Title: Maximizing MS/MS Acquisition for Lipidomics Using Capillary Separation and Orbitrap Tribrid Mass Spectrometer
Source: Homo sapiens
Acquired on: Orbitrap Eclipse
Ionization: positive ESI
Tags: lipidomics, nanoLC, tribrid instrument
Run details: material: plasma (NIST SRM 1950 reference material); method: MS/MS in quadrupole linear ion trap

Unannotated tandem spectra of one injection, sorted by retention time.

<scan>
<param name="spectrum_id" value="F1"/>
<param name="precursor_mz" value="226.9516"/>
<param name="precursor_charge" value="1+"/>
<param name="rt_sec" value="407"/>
<x>54.9771 55.9331 56.9411 73.0220 83.0801 84.0471 90.9280 91.9360 145.0031 200.0010</x>
<height>49.6 18.5 11.8 12.8 20.0 20.4 100.0 45.5 12.7 15.1</height>
</scan>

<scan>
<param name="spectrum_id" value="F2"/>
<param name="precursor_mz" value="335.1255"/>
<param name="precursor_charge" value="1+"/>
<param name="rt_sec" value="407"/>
<x>80.9370 91.0020 123.1141 162.0560 182.0201 200.0190 209.9521 212.8460 268.0751 293.8921</x>
<height>38.2 29.3 19.0 23.3 30.6 91.0 100.0 20.1 18.3 20.2</height>
</scan>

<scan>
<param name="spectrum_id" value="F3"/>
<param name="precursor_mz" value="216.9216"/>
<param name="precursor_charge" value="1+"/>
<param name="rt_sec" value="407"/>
<x>44.9221 54.9351 80.9840 83.0250 91.0061 101.0561 111.0340 128.9951 154.9830 173.0320</x>
<height>11.5 9.5 100.0 13.0 27.9 7.3 30.1 5.1 35.9 19.4</height>
</scan>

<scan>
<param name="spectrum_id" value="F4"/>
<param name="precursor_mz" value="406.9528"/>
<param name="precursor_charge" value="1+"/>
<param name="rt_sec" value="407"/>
<x>80.9631 82.9430 90.9370 135.0260 144.9090 203.0081 220.9090 270.9190 289.0140 292.8791</x>
<height>14.2 16.3 13.6 100.0 8.1 27.5 10.6 41.2 8.9 17.7</height>
</scan>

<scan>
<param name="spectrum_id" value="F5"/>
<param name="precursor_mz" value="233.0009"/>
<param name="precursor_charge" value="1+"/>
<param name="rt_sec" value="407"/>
<x>56.9270 80.9450 82.9420 90.8890 96.9380 105.0080 121.0131 153.0500 162.9301 205.0730</x>
<height>24.0 21.0 22.0 20.3 100.0 87.7 21.6 40.3 26.3 21.8</height>
</scan>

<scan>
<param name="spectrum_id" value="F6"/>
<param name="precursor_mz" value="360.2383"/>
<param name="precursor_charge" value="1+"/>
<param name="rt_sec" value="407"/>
<x>80.9520 84.0850 99.0331 102.1080 123.1561 158.9710 162.9680 176.0420 216.1810 260.1200</x>
<height>8.6 12.3 14.9 100.0 31.5 41.7 8.7 19.3 54.9 29.0</height>
</scan>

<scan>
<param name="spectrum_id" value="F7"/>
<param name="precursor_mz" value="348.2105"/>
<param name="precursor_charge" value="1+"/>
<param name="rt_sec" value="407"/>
<x>83.0030 84.1080 91.0070 144.9340 147.0291 184.0930 185.1631 212.8730 228.7960 230.8590</x>
<height>16.5 8.3 8.7 14.4 15.8 75.5 100.0 9.2 12.0 7.5</height>
</scan>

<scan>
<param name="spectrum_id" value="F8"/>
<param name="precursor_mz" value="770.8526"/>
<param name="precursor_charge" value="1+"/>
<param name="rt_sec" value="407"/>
<x>90.9220 158.9521 226.9630 294.8830 362.9070 372.8690 430.9231 448.8280 498.7601 566.7681</x>
<height>7.2 11.6 100.0 11.9 24.1 4.8 15.3 5.9 7.3 5.5</height>
</scan>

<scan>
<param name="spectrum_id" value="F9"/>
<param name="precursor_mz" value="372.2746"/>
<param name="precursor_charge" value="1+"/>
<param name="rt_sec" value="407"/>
<x>102.1080 123.0770 143.0670 148.0500 158.0641 176.0741 202.0880 216.1051 265.1470 286.0310</x>
<height>13.0 26.6 18.1 12.7 30.7 100.0 13.8 30.1 11.5 11.2</height>
</scan>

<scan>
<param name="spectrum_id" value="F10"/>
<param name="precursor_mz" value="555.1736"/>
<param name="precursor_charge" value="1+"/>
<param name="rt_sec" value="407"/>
<x>105.0240 216.8570 226.9480 230.9460 240.9490 283.0750 298.1970 350.9481 366.7220 367.0860</x>
<height>34.7 98.9 28.3 76.7 100.0 33.6 55.1 51.2 29.2 32.4</height>
</scan>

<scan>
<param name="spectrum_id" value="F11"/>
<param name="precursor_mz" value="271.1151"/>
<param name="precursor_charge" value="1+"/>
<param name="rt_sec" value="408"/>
<x>80.9360 82.9480 90.9061 104.9790 117.0830 123.0400 135.0511 144.9601 203.0930 242.8910</x>
<height>8.4 6.2 6.4 37.5 7.6 6.9 100.0 5.2 8.8 6.7</height>
</scan>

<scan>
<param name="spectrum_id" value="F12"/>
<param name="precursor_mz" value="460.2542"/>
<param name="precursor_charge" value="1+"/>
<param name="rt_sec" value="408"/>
<x>123.1460 124.0350 149.0940 159.0700 216.1580 217.0981 246.0640 247.1170 255.0840 361.1251</x>
<height>49.6 28.5 25.9 32.2 100.0 80.6 79.6 59.1 24.5 51.3</height>
</scan>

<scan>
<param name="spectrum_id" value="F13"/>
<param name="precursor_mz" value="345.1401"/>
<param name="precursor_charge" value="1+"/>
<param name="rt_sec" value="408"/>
<x>82.8971 90.9181 102.0610 123.0730 140.9020 158.9931 196.9990 204.0110 208.9800 222.0031</x>
<height>86.0 95.1 34.1 31.8 29.6 20.6 21.2 41.0 20.5 100.0</height>
</scan>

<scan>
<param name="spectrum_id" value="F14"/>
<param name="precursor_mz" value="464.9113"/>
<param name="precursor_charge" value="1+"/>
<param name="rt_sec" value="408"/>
<x>80.9221 90.9820 135.0800 200.8990 203.0620 216.8760 231.0010 260.9521 270.9740 329.0050</x>
<height>24.9 15.1 100.0 9.6 12.9 39.5 14.7 18.0 44.9 32.1</height>
</scan>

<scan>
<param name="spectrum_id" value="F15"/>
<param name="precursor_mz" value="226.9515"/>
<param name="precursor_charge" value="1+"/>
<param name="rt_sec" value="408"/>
<x>54.9300 69.0060 80.9970 83.0620 88.0230 91.0410 92.9971 100.0981 114.1031 161.0900</x>
<height>15.3 31.0 14.9 17.0 36.0 35.9 14.1 100.0 27.2 19.4</height>
</scan>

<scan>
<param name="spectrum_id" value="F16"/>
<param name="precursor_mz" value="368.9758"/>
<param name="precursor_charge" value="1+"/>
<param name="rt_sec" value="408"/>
<x>90.9690 96.9520 104.9251 148.9680 167.0031 233.0450 281.0691 299.0420 300.9040 327.1251</x>
<height>19.3 17.4 26.3 95.6 73.6 35.4 18.6 100.0 21.3 27.4</height>
</scan>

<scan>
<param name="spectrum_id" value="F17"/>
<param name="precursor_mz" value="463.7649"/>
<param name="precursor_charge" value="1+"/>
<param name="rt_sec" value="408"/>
<x>81.0140 123.1220 134.0840 142.9921 202.1330 216.1461 250.1310 260.0570 334.7290 361.0261</x>
<height>45.2 81.1 63.7 68.8 100.0 73.2 99.1 57.6 73.5 54.2</height>
</scan>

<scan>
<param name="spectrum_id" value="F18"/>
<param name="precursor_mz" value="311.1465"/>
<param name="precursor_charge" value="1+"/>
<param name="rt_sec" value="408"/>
<x>72.9930 91.0600 134.9361 174.9991 221.0550 224.9841 226.9600 231.0180 238.9610 242.9180</x>
<height>18.9 21.6 10.0 35.1 79.0 37.3 7.2 8.6 100.0 22.4</height>
</scan>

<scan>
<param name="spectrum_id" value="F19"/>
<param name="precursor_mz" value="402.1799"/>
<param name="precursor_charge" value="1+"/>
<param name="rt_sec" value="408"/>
<x>80.8830 99.0310 123.1020 221.1260 222.0740 225.0380 226.1001 239.0280 239.9910 296.1241</x>
<height>54.4 57.9 47.7 51.3 46.6 66.4 100.0 48.6 61.5 77.0</height>
</scan>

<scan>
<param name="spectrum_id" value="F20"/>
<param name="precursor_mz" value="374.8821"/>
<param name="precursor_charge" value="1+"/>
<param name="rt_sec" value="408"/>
<x>80.9340 82.9421 90.9451 135.0350 158.8461 170.8770 177.0340 190.9420 238.9310 249.0260</x>
<height>27.5 17.5 100.0 21.0 29.6 60.0 22.5 42.9 32.2 81.6</height>
</scan>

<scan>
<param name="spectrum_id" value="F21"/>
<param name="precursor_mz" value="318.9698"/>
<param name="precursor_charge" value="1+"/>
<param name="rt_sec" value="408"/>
<x>65.0170 80.9131 82.9390 90.9720 98.9880 135.0271 182.9680 191.0350 203.0220 251.1340</x>
<height>13.2 79.5 12.4 14.9 24.9 100.0 21.3 39.6 89.7 12.2</height>
</scan>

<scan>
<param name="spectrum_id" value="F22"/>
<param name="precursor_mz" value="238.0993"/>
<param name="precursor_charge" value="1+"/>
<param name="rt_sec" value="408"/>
<x>70.9950 72.0380 131.0891 139.1160 164.0441 165.9690 167.0090 182.0810 220.0520 221.0140</x>
<height>41.8 57.1 60.8 92.8 29.5 59.4 100.0 37.5 30.2 64.5</height>
</scan>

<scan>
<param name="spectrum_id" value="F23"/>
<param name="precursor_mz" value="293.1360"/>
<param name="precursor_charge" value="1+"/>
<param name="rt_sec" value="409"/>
<x>81.0240 101.1291 102.1230 104.9240 123.0851 144.9890 193.1001 202.0990 224.9430 242.9601</x>
<height>41.7 41.5 69.2 42.6 65.7 28.0 43.3 100.0 41.4 42.4</height>
</scan>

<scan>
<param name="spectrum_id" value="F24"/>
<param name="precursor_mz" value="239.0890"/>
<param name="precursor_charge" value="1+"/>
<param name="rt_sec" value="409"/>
<x>58.9520 73.0000 80.9921 90.9660 98.9530 117.1540 140.9590 212.0670 213.8530 222.0670</x>
<height>21.5 27.2 36.9 71.6 65.9 30.5 40.0 32.7 23.4 100.0</height>
</scan>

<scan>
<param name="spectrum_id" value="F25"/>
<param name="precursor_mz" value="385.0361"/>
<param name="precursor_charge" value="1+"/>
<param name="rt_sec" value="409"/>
<x>102.0860 123.1220 149.0160 191.0300 221.0470 225.0800 239.0450 249.0390 299.0110 334.7210</x>
<height>33.3 17.5 19.0 37.4 35.7 100.0 44.9 69.3 26.5 18.9</height>
</scan>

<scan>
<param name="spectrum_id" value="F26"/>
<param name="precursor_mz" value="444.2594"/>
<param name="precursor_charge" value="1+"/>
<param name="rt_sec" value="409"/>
<x>57.0040 71.0040 86.0940 121.1230 123.1270 139.0610 185.1091 203.0901 215.9810 222.1030</x>
<height>6.7 9.5 4.6 4.8 4.8 15.6 27.4 100.0 4.4 4.3</height>
</scan>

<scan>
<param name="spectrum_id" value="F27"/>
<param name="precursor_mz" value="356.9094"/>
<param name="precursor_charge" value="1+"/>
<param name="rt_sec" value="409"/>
<x>80.9441 90.9901 105.0130 123.0301 143.1400 201.9890 216.1290 220.8951 250.1650 288.8551</x>
<height>26.2 97.3 17.0 23.5 35.4 18.7 43.1 100.0 20.6 17.0</height>
</scan>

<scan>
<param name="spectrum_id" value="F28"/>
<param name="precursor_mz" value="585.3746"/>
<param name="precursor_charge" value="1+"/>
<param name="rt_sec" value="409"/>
<x>102.1021 123.0751 166.1691 184.1911 202.0430 284.2260 302.2200 385.3200 449.3900 485.2590</x>
<height>66.8 18.8 16.9 59.2 45.8 100.0 24.3 42.3 19.5 48.0</height>
</scan>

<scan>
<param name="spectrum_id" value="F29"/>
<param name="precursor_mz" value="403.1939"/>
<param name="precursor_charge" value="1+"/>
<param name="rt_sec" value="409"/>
<x>80.9680 99.0340 197.1541 221.0751 225.0690 226.0080 240.0890 255.1481 267.0140 296.0140</x>
<height>53.4 100.0 48.0 46.6 92.8 87.7 54.1 50.8 43.5 68.0</height>
</scan>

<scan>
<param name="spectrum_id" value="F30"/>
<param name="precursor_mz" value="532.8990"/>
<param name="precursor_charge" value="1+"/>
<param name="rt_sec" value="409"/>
<x>80.9730 90.8860 135.0260 216.9310 221.0730 226.8781 239.1331 260.9580 270.9940 328.9880</x>
<height>28.2 26.5 100.0 45.8 24.2 27.1 26.2 32.6 96.0 36.9</height>
</scan>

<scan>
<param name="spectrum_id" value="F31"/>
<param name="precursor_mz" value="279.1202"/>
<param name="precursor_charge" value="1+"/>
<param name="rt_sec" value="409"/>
<x>56.9711 58.9620 60.9750 80.9550 82.9370 87.0570 90.9421 142.9420 149.0461 220.9070</x>
<height>14.5 2.6 2.4 35.3 7.5 4.1 11.2 9.2 100.0 7.0</height>
</scan>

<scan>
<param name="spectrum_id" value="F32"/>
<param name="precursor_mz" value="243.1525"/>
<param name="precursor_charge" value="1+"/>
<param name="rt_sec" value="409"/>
<x>57.0671 61.9621 81.0820 85.0370 102.0820 123.1610 143.0830 145.0300 193.1060 202.1850</x>
<height>17.6 13.0 23.5 13.0 100.0 39.6 22.5 13.1 17.5 24.9</height>
</scan>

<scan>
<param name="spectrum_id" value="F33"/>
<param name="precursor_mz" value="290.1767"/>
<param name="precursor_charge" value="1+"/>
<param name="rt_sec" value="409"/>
<x>81.0181 90.9830 102.1110 123.0850 143.0621 145.0031 149.1200 164.1020 168.0450 202.1090</x>
<height>35.9 28.7 25.4 38.0 21.5 25.0 18.6 19.2 100.0 47.1</height>
</scan>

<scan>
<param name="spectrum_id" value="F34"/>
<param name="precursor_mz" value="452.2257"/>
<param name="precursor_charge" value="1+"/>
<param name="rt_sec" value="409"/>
<x>83.9901 123.1200 166.1980 209.9480 248.0320 250.2011 298.2790 316.0570 326.1571 383.9850</x>
<height>13.6 15.0 16.7 8.1 29.2 7.0 100.0 20.5 7.1 14.6</height>
</scan>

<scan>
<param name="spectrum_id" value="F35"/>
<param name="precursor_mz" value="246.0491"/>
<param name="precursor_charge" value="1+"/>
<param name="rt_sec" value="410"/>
<x>72.9760 84.0500 85.0281 99.0331 101.0330 102.0691 115.0930 146.0220 163.9420 188.9771</x>
<height>24.0 35.6 20.2 36.7 32.2 100.0 25.8 23.7 22.3 32.3</height>
</scan>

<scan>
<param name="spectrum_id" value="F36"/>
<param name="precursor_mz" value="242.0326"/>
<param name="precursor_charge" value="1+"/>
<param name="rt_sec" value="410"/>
<x>85.9980 100.9380 114.1021 126.1170 157.9890 159.8181 167.9740 175.9460 216.0800 234.0410</x>
<height>78.0 23.8 22.3 43.6 84.0 27.4 100.0 49.8 70.3 18.2</height>
</scan>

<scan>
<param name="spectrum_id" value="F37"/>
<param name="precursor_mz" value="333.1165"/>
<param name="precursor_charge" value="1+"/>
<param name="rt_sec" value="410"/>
<x>80.9710 91.0250 123.1540 128.9580 134.9980 166.8260 196.8980 202.1260 264.9130 272.8780</x>
<height>100.0 24.5 13.2 22.5 42.7 20.2 20.8 11.0 14.4 11.7</height>
</scan>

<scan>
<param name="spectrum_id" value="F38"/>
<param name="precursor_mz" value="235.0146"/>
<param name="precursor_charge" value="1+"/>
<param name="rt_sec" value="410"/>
<x>56.9761 81.0660 86.0350 91.0370 95.1230 98.9120 123.0330 177.1330 179.1060 217.1640</x>
<height>100.0 10.3 23.1 5.1 6.7 5.9 19.9 4.8 85.5 7.3</height>
</scan>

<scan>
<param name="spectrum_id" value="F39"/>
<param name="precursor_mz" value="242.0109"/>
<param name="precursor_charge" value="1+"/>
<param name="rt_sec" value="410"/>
<x>86.0690 100.9640 114.0611 123.1120 126.0851 157.9990 159.9150 168.0170 175.9621 215.9480</x>
<height>79.9 25.1 21.5 17.6 74.6 99.1 54.2 100.0 29.3 74.6</height>
</scan>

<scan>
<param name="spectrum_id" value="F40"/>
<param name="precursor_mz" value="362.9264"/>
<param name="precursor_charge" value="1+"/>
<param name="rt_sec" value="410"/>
<x>80.9770 90.9410 92.0301 102.1300 123.1171 148.9670 158.8900 159.9320 184.1180 227.9480</x>
<height>8.9 100.0 28.7 5.2 6.7 5.5 41.6 41.3 8.8 17.7</height>
</scan>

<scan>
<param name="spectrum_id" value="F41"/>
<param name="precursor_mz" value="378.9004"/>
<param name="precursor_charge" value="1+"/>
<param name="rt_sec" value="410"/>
<x>80.8891 82.9880 107.0530 123.1431 134.9900 143.0240 174.9780 216.0790 272.1180 310.9341</x>
<height>100.0 48.1 62.2 45.1 65.1 61.6 65.1 45.8 40.5 60.4</height>
</scan>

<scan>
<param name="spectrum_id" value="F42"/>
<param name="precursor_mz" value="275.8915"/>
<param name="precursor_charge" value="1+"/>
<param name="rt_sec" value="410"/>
<x>80.9590 90.9480 119.8970 135.1291 149.9070 202.0250 217.9411 222.1441 226.0780 258.1670</x>
<height>79.9 100.0 32.6 26.9 57.4 33.9 27.4 47.5 21.5 25.5</height>
</scan>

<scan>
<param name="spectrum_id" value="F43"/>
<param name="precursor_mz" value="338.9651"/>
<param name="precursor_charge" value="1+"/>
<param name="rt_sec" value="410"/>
<x>80.9051 82.9320 90.9740 104.9700 134.9971 172.8900 203.0370 242.9230 270.7850 271.1260</x>
<height>18.3 15.4 42.7 27.4 100.0 30.1 75.0 20.1 21.5 19.7</height>
</scan>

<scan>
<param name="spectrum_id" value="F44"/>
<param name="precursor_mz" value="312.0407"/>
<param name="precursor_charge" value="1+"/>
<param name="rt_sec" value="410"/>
<x>91.0640 108.0020 175.9881 221.0960 222.0121 224.9601 226.0470 239.2400 240.0750 264.1050</x>
<height>22.4 11.7 100.0 22.2 21.8 8.5 9.9 7.3 22.3 24.5</height>
</scan>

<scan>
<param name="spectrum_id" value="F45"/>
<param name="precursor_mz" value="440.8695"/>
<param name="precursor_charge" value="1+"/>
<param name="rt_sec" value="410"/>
<x>80.9090 90.9320 99.0020 134.9491 158.9390 236.9810 305.0391 314.9401 322.8740 352.2310</x>
<height>66.2 85.6 100.0 29.6 55.6 41.4 49.3 24.8 39.3 25.6</height>
</scan>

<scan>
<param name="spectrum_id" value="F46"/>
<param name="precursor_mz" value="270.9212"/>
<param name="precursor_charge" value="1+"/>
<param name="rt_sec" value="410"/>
<x>81.0000 82.9570 91.0170 105.0210 116.9710 123.1320 135.0491 145.0310 203.0400 220.8961</x>
<height>7.1 6.2 6.2 45.1 10.7 4.1 100.0 5.1 8.8 4.5</height>
</scan>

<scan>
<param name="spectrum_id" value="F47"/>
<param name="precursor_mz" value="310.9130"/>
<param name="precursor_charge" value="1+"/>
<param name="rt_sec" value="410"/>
<x>73.0630 80.9270 90.9820 134.9760 174.9771 221.0491 225.0890 230.9870 239.0110 242.9080</x>
<height>19.0 10.5 30.5 25.4 68.8 66.2 40.9 14.2 100.0 26.9</height>
</scan>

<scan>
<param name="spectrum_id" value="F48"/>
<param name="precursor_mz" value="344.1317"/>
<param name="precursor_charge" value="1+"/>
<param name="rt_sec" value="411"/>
<x>80.9490 89.0130 91.0290 102.1170 123.0151 144.1060 149.9200 163.9960 202.9940 216.0270</x>
<height>11.7 4.4 6.7 5.3 13.8 22.6 4.2 12.5 100.0 4.2</height>
</scan>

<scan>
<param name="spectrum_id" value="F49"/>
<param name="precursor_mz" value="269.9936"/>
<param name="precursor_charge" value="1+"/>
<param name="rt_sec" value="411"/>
<x>54.9771 56.9940 80.9800 99.1141 100.1090 133.9541 138.0760 158.0660 209.9881 227.9790</x>
<height>18.2 18.2 10.2 37.6 19.3 100.0 51.2 12.6 14.9 16.9</height>
</scan>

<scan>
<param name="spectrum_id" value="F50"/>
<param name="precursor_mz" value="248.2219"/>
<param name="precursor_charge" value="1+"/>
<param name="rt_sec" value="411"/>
<x>56.9260 70.0190 88.0971 88.9510 99.1230 106.1391 120.0250 160.0100 163.9810 203.9980</x>
<height>12.9 4.8 13.7 4.2 4.2 100.0 4.3 6.2 3.9 7.9</height>
</scan>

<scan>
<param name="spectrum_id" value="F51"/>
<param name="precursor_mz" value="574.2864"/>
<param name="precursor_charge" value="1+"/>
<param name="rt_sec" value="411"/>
<x>80.9780 123.0560 143.0691 159.0300 175.9660 216.0540 302.0380 320.1920 360.1570 369.8860</x>
<height>6.4 28.5 4.9 25.4 15.0 100.0 9.8 4.1 99.4 4.4</height>
</scan>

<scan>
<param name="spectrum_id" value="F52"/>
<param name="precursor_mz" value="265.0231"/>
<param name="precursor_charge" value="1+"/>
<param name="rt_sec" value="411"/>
<x>80.9441 98.9670 123.1480 128.9850 135.0170 145.0210 158.9321 184.1680 202.0461 222.9630</x>
<height>100.0 23.2 19.2 31.9 12.6 38.9 18.5 15.1 13.2 13.4</height>
</scan>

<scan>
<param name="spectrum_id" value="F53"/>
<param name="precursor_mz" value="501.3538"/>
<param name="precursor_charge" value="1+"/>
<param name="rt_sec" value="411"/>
<x>102.1420 184.0910 200.0760 203.0141 257.1951 302.3741 401.3221 443.0560 471.1601 471.4690</x>
<height>100.0 30.3 58.8 21.8 34.1 18.8 46.2 14.3 12.9 18.5</height>
</scan>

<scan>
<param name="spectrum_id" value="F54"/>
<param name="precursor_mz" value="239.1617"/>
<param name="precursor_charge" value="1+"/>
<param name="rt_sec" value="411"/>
<x>57.0080 73.0031 88.9780 91.0051 105.0360 109.0230 111.0570 123.0311 133.1090 221.0571</x>
<height>10.5 26.3 28.3 43.7 14.9 10.3 11.1 18.1 10.3 100.0</height>
</scan>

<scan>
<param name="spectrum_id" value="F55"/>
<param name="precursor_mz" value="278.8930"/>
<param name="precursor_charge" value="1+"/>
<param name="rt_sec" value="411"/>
<x>56.9191 60.9221 80.9850 82.9540 87.0170 90.9820 143.0050 149.0081 219.0190 220.8831</x>
<height>14.2 3.0 47.4 8.3 3.4 16.2 9.6 100.0 3.8 12.7</height>
</scan>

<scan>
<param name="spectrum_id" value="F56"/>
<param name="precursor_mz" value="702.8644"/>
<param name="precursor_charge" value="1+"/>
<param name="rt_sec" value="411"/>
<x>91.0221 159.0300 226.9371 294.9040 315.0280 362.9540 370.9820 380.9861 430.9110 498.5220</x>
<height>9.7 15.9 100.0 7.4 2.7 21.0 4.0 2.9 8.2 2.8</height>
</scan>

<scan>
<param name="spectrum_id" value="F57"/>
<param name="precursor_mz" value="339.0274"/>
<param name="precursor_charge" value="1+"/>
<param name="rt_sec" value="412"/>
<x>80.9871 90.9161 105.1040 135.0011 158.8550 173.0181 185.1380 202.9590 242.9310 270.9060</x>
<height>19.0 40.4 26.1 100.0 12.7 28.6 16.7 75.8 20.9 35.4</height>
</scan>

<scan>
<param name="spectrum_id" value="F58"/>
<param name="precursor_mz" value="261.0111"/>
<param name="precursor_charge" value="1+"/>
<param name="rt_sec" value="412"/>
<x>62.9271 80.9451 82.8930 135.0271 149.0000 176.8160 200.9890 203.0790 218.9830 243.0230</x>
<height>6.0 96.9 12.5 100.0 5.0 8.2 10.0 11.5 6.3 7.3</height>
</scan>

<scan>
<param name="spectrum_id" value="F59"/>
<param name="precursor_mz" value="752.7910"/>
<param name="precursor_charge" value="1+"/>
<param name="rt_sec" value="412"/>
<x>158.9000 216.9700 218.9330 226.9790 298.9400 344.9260 352.9650 354.9680 412.7970 422.9930</x>
<height>21.2 52.2 60.1 100.0 18.8 30.5 27.1 25.7 38.5 18.7</height>
</scan>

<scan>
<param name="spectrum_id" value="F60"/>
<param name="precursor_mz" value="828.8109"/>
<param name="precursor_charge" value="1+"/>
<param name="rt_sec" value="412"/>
<x>159.0150 216.9780 226.8951 352.8590 362.8510 420.8170 448.8661 460.7440 488.8850 556.8650</x>
<height>14.0 82.0 100.0 49.5 25.5 26.6 11.1 11.6 12.3 13.0</height>
</scan>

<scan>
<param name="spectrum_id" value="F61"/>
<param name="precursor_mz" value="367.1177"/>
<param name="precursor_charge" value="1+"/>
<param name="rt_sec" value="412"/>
<x>84.9341 91.0460 105.0311 162.9460 226.0060 230.9700 241.0160 244.0320 249.0320 367.1130</x>
<height>19.2 36.2 78.8 34.3 57.2 28.6 34.0 100.0 22.9 59.3</height>
</scan>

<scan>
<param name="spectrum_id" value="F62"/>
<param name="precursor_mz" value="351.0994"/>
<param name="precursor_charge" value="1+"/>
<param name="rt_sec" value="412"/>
<x>80.9330 101.0330 105.0080 123.0850 224.9780 227.9931 230.9620 242.8780 282.9070 293.0821</x>
<height>66.5 30.3 100.0 36.5 48.1 96.7 38.5 66.8 61.6 35.2</height>
</scan>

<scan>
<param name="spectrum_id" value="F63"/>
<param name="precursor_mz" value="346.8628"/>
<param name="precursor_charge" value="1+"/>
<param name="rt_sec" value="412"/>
<x>80.9451 82.9420 90.9921 102.0861 142.9100 158.8790 210.9870 220.9590 223.9861 288.9880</x>
<height>100.0 34.4 75.5 37.6 31.0 22.7 24.5 31.4 23.7 18.4</height>
</scan>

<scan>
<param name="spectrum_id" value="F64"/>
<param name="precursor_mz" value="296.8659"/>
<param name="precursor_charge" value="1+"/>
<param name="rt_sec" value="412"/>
<x>54.9420 72.9581 80.9311 90.9570 93.0320 160.9820 170.9850 225.0760 227.0030 228.9720</x>
<height>15.4 19.0 37.8 83.7 13.3 79.2 20.7 36.3 100.0 29.6</height>
</scan>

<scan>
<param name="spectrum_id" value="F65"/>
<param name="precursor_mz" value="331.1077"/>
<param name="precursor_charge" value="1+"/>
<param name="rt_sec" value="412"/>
<x>80.9570 82.8941 99.0031 108.0080 135.0291 164.9020 194.8790 203.0940 262.8600 270.9340</x>
<height>25.4 19.1 51.1 100.0 46.1 14.7 16.8 40.9 15.9 31.2</height>
</scan>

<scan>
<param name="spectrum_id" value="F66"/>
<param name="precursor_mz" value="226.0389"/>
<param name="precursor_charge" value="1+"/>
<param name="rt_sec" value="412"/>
<x>54.9271 56.9631 62.9101 69.0190 79.0240 81.0250 99.0410 104.9680 117.0010 147.0130</x>
<height>52.8 3.0 3.2 3.0 8.2 20.7 2.8 100.0 10.0 7.3</height>
</scan>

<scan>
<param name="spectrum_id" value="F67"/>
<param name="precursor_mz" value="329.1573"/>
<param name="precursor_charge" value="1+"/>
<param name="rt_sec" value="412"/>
<x>80.9380 98.9700 123.0770 134.9931 136.9751 182.9971 197.0470 202.9940 255.1080 270.8820</x>
<height>44.2 69.5 30.9 100.0 15.1 21.0 21.5 92.0 34.4 29.2</height>
</scan>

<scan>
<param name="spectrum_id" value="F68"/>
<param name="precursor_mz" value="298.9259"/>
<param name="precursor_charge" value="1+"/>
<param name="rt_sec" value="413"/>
<x>80.9080 82.9670 90.9600 104.9370 123.0820 162.9061 222.9131 230.9960 240.9440 281.0500</x>
<height>52.5 12.1 21.6 100.0 12.6 37.3 11.3 19.6 30.9 27.8</height>
</scan>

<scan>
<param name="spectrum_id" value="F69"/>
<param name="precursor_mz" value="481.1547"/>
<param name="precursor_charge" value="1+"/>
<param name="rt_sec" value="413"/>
<x>80.9440 82.9191 90.9770 158.9400 208.9690 216.9780 218.8950 226.9590 230.9200 276.9240</x>
<height>42.1 35.9 53.2 41.9 26.4 100.0 96.7 59.6 30.1 33.8</height>
</scan>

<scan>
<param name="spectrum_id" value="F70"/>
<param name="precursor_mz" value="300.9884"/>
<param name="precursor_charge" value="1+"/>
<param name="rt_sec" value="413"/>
<x>81.0220 87.0520 104.9751 123.1031 124.1220 143.0610 202.0320 216.1080 241.9651 242.8951</x>
<height>36.6 56.6 100.0 72.2 43.6 33.4 43.4 51.9 71.0 40.2</height>
</scan>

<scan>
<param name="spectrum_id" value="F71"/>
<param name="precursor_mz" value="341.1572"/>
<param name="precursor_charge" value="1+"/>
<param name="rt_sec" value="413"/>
<x>54.9270 73.0270 80.9760 91.0061 99.0270 205.0060 209.0591 272.9150 273.2791 324.9041</x>
<height>15.5 62.0 19.2 82.1 100.0 22.6 19.9 17.9 15.5 27.2</height>
</scan>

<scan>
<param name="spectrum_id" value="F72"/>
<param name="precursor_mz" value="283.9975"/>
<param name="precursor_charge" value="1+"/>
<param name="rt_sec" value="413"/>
<x>80.9140 90.9761 99.0110 123.0201 142.0510 144.0511 149.0150 158.8330 216.9850 224.9891</x>
<height>100.0 35.3 3.8 3.7 5.5 3.4 16.1 4.9 5.0 3.5</height>
</scan>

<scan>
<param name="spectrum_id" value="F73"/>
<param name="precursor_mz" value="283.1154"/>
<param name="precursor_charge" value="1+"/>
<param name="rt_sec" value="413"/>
<x>54.9341 88.0780 142.0831</x>
<height>11.0 39.1 100.0</height>
</scan>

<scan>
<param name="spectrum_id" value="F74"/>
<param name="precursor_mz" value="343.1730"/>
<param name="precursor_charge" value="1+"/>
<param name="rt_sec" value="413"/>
<x>80.9690 86.1150 90.9710 123.0841 143.0110 162.9950 202.0630 217.0040 220.0570 343.1740</x>
<height>100.0 15.2 54.5 22.0 17.2 12.4 24.0 12.0 14.5 44.0</height>
</scan>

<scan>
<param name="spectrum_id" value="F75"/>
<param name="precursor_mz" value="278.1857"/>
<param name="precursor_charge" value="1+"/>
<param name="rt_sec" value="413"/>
<x>57.9691 81.0061 123.1061 159.0430 171.1120 202.1060 203.9121 210.0500 216.1250 222.0980</x>
<height>93.7 63.1 100.0 48.4 62.7 59.8 51.7 74.6 75.0 63.2</height>
</scan>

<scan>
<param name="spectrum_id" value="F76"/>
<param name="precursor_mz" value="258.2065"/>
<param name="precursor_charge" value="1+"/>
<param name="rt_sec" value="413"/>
<x>57.9821 84.0900 101.0721 102.0390 118.1171 123.0780 144.9580 158.0670 201.1670 240.0720</x>
<height>100.0 30.7 51.4 31.6 28.2 45.3 22.3 78.3 17.8 35.4</height>
</scan>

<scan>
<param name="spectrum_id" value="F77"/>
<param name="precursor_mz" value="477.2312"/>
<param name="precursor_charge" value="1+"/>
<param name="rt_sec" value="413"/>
<x>149.0390 221.0591 222.0840 225.0551 225.9680 239.1250 240.0480 296.1690 299.9661 370.1570</x>
<height>51.1 54.3 65.5 72.6 56.7 81.9 79.5 89.1 94.1 100.0</height>
</scan>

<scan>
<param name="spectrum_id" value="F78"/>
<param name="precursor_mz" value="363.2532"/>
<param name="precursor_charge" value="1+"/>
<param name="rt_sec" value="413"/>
<x>57.0340 80.9661 99.0931 148.9711 158.9810 226.9880 269.1230</x>
<height>4.1 2.0 3.6 19.4 100.0 16.3 3.0</height>
</scan>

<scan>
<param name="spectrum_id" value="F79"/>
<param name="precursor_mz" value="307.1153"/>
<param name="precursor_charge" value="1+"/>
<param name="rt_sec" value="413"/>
<x>80.8941 90.9370 121.0450 163.9680 165.9950 170.8790 191.0850 239.0020 248.9700 289.0740</x>
<height>17.8 100.0 16.3 22.6 22.4 88.6 37.2 21.5 63.8 16.1</height>
</scan>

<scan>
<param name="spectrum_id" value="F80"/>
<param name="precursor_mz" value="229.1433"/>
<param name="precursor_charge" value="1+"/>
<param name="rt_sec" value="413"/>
<x>54.9841 68.9901 80.9720 88.0520 90.9710 93.0110 100.0360 107.9420 114.0910 151.0291</x>
<height>15.8 20.5 11.7 18.0 22.9 13.0 100.0 8.7 16.6 8.7</height>
</scan>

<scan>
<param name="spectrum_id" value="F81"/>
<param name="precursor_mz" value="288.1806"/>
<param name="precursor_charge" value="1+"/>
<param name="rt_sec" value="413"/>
<x>72.0160 74.0690 82.8930 113.0690 123.1080 147.0860 155.9900 160.0111 162.0150 164.9970</x>
<height>18.8 100.0 20.1 15.7 25.9 43.6 24.2 18.2 67.8 22.3</height>
</scan>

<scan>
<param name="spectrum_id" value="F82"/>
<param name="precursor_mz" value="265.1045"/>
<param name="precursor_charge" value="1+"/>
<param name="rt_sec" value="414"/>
<x>80.8980 98.9820 102.0161 123.0610 128.9440 135.0201 144.9341 158.9960 162.9870 205.0101</x>
<height>100.0 26.3 32.2 17.3 36.3 21.5 44.0 25.4 14.0 13.6</height>
</scan>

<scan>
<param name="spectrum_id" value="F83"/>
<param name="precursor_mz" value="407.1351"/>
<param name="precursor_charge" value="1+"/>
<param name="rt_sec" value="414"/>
<x>80.9850 82.9240 90.9941 134.9230 158.9110 202.9850 227.0400 270.9771 292.8330 338.9780</x>
<height>13.6 9.4 14.8 100.0 7.3 30.6 9.3 35.5 12.7 8.5</height>
</scan>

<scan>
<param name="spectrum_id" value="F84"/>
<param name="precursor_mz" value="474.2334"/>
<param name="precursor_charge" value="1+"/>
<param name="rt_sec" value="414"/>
<x>102.1240 123.0861 133.9510 159.0661 175.9620 210.0180 216.1171 225.9970 260.1341 298.1141</x>
<height>5.8 35.7 7.6 11.4 7.2 4.7 100.0 3.9 74.5 3.8</height>
</scan>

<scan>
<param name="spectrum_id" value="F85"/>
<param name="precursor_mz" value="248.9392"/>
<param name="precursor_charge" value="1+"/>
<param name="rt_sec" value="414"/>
<x>56.9241 80.9490 106.0180 118.0811 118.9650 160.9870 191.0730 193.0491 203.0450 220.9731</x>
<height>29.9 26.6 22.8 36.0 28.6 59.2 100.0 38.0 21.8 29.5</height>
</scan>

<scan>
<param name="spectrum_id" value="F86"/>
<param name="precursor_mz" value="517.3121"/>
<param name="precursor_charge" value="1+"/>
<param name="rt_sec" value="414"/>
<x>102.0370 123.0760 200.1830 221.0410 225.0160 239.1550 257.1550 302.1851 313.0230 449.4290</x>
<height>92.9 26.3 40.5 23.2 30.3 25.5 45.3 24.0 24.4 100.0</height>
</scan>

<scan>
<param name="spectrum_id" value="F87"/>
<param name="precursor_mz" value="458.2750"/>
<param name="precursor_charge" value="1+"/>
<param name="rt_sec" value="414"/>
<x>102.0390 123.1070 184.1110 202.0920 203.1990 218.0850 258.1500 284.1210 358.4321 458.2700</x>
<height>11.5 25.0 5.1 33.7 5.3 6.1 86.2 8.4 4.8 100.0</height>
</scan>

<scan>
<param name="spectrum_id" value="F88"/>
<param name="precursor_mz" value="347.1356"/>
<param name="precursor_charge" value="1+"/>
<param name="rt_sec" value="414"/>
<x>80.9970 91.0471 102.0630 103.0900 142.9641 158.8770 211.0000 247.1331 278.9261 288.9620</x>
<height>100.0 69.3 53.4 27.9 34.7 21.9 19.7 39.3 27.9 18.3</height>
</scan>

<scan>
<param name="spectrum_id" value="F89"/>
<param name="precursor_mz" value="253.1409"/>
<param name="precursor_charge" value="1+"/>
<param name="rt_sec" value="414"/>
<x>56.9300 80.9940 99.0591 109.0750 123.0960 135.0400 140.8611 179.1111 197.1501 213.0570</x>
<height>30.4 55.1 70.9 36.8 36.7 50.6 63.1 35.3 100.0 61.1</height>
</scan>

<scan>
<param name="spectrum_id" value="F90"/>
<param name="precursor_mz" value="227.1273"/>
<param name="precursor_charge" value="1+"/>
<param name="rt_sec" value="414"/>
<x>54.9250 55.9881 69.0910 72.9111 83.0981 84.0490 90.9751 91.9570 98.9960 199.9661</x>
<height>36.2 22.5 14.0 9.7 14.6 19.6 100.0 42.4 10.8 14.6</height>
</scan>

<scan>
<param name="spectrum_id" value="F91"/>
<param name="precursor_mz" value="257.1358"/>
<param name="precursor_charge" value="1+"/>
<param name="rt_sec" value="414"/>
<x>56.9550 80.9471 82.9881 102.0770 120.9210 123.0560 143.0811 189.0520 202.0721 239.1261</x>
<height>41.9 100.0 37.0 36.5 25.6 23.0 15.9 20.3 27.2 16.7</height>
</scan>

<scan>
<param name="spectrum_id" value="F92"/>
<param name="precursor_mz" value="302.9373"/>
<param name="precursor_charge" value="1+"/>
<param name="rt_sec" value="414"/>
<x>80.9350 90.9181 98.9780 102.0871 103.1300 124.0691 177.0040 234.9700 242.9390 244.9301</x>
<height>39.6 74.4 44.3 100.0 58.3 57.8 60.0 60.4 39.8 99.0</height>
</scan>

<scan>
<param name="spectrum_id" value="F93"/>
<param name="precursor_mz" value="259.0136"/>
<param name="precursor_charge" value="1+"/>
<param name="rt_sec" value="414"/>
<x>57.9540 64.9310 80.9971 82.8720 101.0480 158.9390 191.0641 213.0670 214.9890 241.0340</x>
<height>20.2 15.1 100.0 63.0 24.0 37.5 88.0 18.5 39.5 26.7</height>
</scan>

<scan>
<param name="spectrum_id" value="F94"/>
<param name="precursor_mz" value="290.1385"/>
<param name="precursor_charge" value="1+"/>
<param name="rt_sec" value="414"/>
<x>80.9761 90.9750 102.0421 123.0611 143.1160 144.9751 148.0920 149.0110 168.0600 202.0370</x>
<height>38.8 26.6 49.2 48.1 25.2 25.0 37.3 23.7 100.0 40.9</height>
</scan>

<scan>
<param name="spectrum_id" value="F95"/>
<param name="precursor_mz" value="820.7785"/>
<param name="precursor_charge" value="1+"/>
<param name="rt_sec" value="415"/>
<x>216.9440 218.9341 226.9650 286.9831 344.8170 354.9030 412.9860 422.7721 434.8921 548.7271</x>
<height>95.9 50.5 100.0 24.2 34.8 28.1 70.8 28.4 23.9 21.3</height>
</scan>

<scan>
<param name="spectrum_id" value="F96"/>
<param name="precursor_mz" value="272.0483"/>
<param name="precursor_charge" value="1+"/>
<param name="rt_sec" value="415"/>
<x>57.9870 81.0301 84.0740 115.1440 123.0540 135.0240 136.0450 140.1460 163.9160 202.1221</x>
<height>100.0 19.6 15.1 8.2 42.6 8.3 9.9 12.9 8.2 9.3</height>
</scan>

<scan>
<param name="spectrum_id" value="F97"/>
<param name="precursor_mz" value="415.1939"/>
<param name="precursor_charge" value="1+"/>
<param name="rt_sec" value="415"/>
<x>80.9450 90.9861 119.1111 158.8880 210.9350 220.9400 226.9601 278.9290 289.1820 344.9920</x>
<height>44.2 100.0 50.7 46.1 38.2 57.6 37.0 39.2 28.6 45.0</height>
</scan>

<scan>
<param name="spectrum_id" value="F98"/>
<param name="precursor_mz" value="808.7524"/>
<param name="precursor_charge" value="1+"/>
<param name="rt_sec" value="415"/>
<x>158.8900 216.8611 226.9340 264.9010 342.8640 352.7100 353.0450 400.7750 410.7990 468.8651</x>
<height>13.3 100.0 35.3 13.6 50.1 17.3 11.2 39.8 47.6 10.5</height>
</scan>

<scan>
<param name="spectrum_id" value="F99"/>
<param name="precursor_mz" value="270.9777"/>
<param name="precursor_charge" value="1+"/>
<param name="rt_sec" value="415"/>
<x>81.0001 83.0050 90.9540 104.9530 117.0110 123.0620 135.0220 142.0770 203.0480 220.9470</x>
<height>9.3 5.4 6.1 39.6 8.6 7.3 100.0 5.6 8.6 5.8</height>
</scan>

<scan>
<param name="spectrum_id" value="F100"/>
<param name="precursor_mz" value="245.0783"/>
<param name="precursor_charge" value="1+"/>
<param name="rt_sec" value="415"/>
<x>84.0650 84.9771 102.0660 125.9590 144.0181 145.0650 202.1120 204.1990 222.0700 227.0000</x>
<height>70.8 36.2 46.2 40.2 37.7 100.0 44.2 40.3 41.9 41.8</height>
</scan>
